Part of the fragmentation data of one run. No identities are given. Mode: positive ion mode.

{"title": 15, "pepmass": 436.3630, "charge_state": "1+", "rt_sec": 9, "msms": [[53.9595,28],[96.1167,26],[100.1123,100],[310.2579,26]]}

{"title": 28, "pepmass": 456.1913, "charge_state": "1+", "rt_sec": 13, "msms": [[60.9640,1],[86.0043,1],[154.8800,1],[210.0254,1],[247.1464,1],[456.1925,100]]}

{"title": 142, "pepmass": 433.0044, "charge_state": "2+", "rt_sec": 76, "msms": [[104.9927,96],[155.0705,7],[186.9952,34],[268.9984,100],[351.0025,4]]}

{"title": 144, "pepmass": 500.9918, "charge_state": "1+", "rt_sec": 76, "msms": [[90.9772,7],[104.9928,100],[172.9804,11],[186.9955,63],[254.9825,22],[268.9984,43],[336.9857,8],[351.0020,11],[418.9890,53],[433.0038,21],[500.9916,8]]}

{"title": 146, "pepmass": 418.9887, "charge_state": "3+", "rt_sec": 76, "msms": [[90.9774,8],[104.9927,100],[149.0235,4],[172.9792,17],[186.9954,83],[254.9828,62],[268.9985,84],[446.0856,3],[615.1418,3]]}

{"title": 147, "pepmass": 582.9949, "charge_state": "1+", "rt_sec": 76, "msms": [[90.9777,5],[104.9927,100],[163.9546,5],[172.9797,8],[186.9956,79],[254.9832,11],[268.9988,40],[304.8791,5],[395.4706,5],[418.9895,36],[419.7059,4],[433.0038,34],[477.7175,5],[500.9906,33],[515.0073,13]]}

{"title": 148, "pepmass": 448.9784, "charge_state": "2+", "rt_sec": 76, "msms": [[104.9930,7],[120.9664,20],[135.0036,6],[186.9957,4],[202.9693,22],[268.9972,5],[284.9722,100],[299.0076,3],[366.9727,3]]}

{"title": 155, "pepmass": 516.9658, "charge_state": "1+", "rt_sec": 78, "msms": [[62.9238,11],[100.8594,12],[104.9930,84],[120.9665,58],[186.9952,59],[202.9694,42],[268.9982,34],[270.9569,54],[284.9725,99],[352.9593,34],[366.9754,31],[432.4982,12],[434.9583,100],[448.9753,40]]}

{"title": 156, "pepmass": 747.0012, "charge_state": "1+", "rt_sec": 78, "msms": [[103.9366,5],[104.9927,68],[130.9339,5],[133.9362,6],[172.9796,6],[186.9954,100],[250.1709,6],[254.9822,9],[268.9986,39],[418.9884,20],[433.0038,28],[500.9933,33],[515.0097,45],[582.9969,36],[597.0068,18],[665.0002,6]]}

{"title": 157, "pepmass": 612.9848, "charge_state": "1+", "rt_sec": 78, "msms": [[104.9927,21],[120.9664,41],[135.0032,18],[147.0793,8],[178.8014,7],[186.0703,9],[186.9958,30],[202.9690,31],[250.1697,8],[284.9729,40],[299.0075,10],[303.8578,11],[340.1804,9],[366.9774,16],[433.0054,15],[448.9778,100],[530.9821,39]]}

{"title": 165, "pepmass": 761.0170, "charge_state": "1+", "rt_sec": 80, "msms": [[96.0066,47],[104.9926,100],[136.1472,56],[158.0112,55],[186.9957,83],[215.0322,46],[297.7689,46],[515.0058,61],[713.8452,48]]}

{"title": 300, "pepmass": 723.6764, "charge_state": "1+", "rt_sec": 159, "msms": [[58.0660,12],[91.0548,43],[240.2691,11],[332.3311,100]]}

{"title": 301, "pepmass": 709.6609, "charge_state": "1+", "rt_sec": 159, "msms": [[58.0660,10],[91.0549,38],[240.2686,8],[332.3313,100]]}

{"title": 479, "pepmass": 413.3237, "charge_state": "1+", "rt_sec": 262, "msms": [[83.4860,2],[122.5656,2],[195.9214,1],[211.7982,1],[413.3240,100]]}

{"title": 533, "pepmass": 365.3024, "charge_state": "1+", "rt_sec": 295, "msms": [[87.0825,2],[104.0842,2],[120.9563,1],[121.8783,1],[365.3026,100]]}

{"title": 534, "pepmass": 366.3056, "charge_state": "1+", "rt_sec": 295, "msms": [[110.0082,2],[146.9514,1],[185.2003,2],[222.8592,2],[366.3062,100]]}

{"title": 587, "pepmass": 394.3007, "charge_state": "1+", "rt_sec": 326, "msms": [[109.1412,1],[139.9805,1],[303.8632,3],[394.3011,100]]}

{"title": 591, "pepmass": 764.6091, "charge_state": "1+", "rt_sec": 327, "msms": [[277.8438,4],[333.1927,4],[384.0269,4],[393.2428,7],[393.2978,100],[394.3015,88],[573.8041,5],[639.9650,4]]}

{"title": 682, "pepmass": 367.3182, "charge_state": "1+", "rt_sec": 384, "msms": [[53.9666,1],[104.0516,1],[212.2227,2],[219.9111,1],[255.1082,2],[367.3184,100]]}

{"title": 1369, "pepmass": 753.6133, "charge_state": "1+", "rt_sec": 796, "msms": [[60.0816,6],[71.0738,12],[86.0971,41],[98.9847,16],[125.0001,27],[184.0735,100],[753.6136,70]]}

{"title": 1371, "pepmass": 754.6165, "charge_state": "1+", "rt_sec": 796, "msms": [[60.0817,7],[71.0737,11],[86.0972,32],[87.1004,3],[98.9848,13],[125.0001,25],[184.0735,100],[185.0769,13],[754.6190,66]]}

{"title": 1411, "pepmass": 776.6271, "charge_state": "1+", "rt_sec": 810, "msms": [[60.0817,6],[71.0737,11],[86.0972,33],[98.9848,14],[104.1079,4],[125.0001,22],[184.0736,100],[718.5759,93]]}

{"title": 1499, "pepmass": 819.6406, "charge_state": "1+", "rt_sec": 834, "msms": [[60.0816,5],[71.0737,7],[86.0971,34],[98.9847,12],[125.0001,26],[184.0737,100],[185.0768,11],[760.5805,8],[761.5900,91]]}

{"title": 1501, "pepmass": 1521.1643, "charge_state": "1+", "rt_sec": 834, "msms": [[125.0001,18],[184.0734,64],[185.0772,5],[1521.1669,100]]}

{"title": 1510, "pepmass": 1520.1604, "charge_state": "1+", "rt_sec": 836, "msms": [[122.0911,6],[124.9998,19],[168.3520,6],[184.0737,74],[265.3839,6],[303.8733,7],[640.3776,7],[1520.1602,100]]}

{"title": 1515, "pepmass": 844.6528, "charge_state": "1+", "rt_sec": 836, "msms": [[60.0818,6],[71.0736,10],[86.0971,33],[98.9849,13],[104.1077,3],[125.0003,24],[184.0735,100],[786.6014,93]]}

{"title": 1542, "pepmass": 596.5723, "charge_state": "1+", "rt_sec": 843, "msms": [[56.9658,4],[59.0612,100],[70.9825,4],[80.9720,5],[87.0064,4],[210.0472,5],[352.1295,5]]}

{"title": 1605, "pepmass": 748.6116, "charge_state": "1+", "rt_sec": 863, "msms": [[60.0816,8],[71.0737,11],[86.0972,38],[87.1002,8],[98.9848,16],[104.1076,3],[125.0001,24],[184.0735,100],[185.0771,28],[186.0779,9],[748.6138,95]]}

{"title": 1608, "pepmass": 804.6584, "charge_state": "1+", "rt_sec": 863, "msms": [[60.0817,4],[71.0739,8],[86.0972,28],[98.9851,9],[104.1077,4],[124.9999,21],[184.0735,100],[303.8206,4],[746.6065,75]]}

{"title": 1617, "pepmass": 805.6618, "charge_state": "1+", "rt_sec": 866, "msms": [[86.0972,42],[98.9846,20],[125.0001,30],[184.0738,100],[237.9944,12],[303.8628,15],[305.2482,13],[747.6051,94]]}

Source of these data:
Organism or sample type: Mus musculus
Mass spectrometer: Thermo Q Exactive HF hybrid Orbitrap
Preparation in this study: Lipid extraction (Vorkas method), resolubilised in isopropanol:acetonitrile:water; UPLC on CSH-C18, polarity-switching data-dependent MS/MS on Q Exactive HF, LipidBlast identification.
Material: Cultured cells
Treatment: vehicle
Sample: vehicle: Vehicle; chromatography: HILIC; WatersTM CSH-C18 (2.1 x100 mm, 1.7 μm)
Dataset: Targeting Pancreatic Cancer Metabolic Dependencies through Glutamine Antagonism (Lipidomics mus musculus)
Accession: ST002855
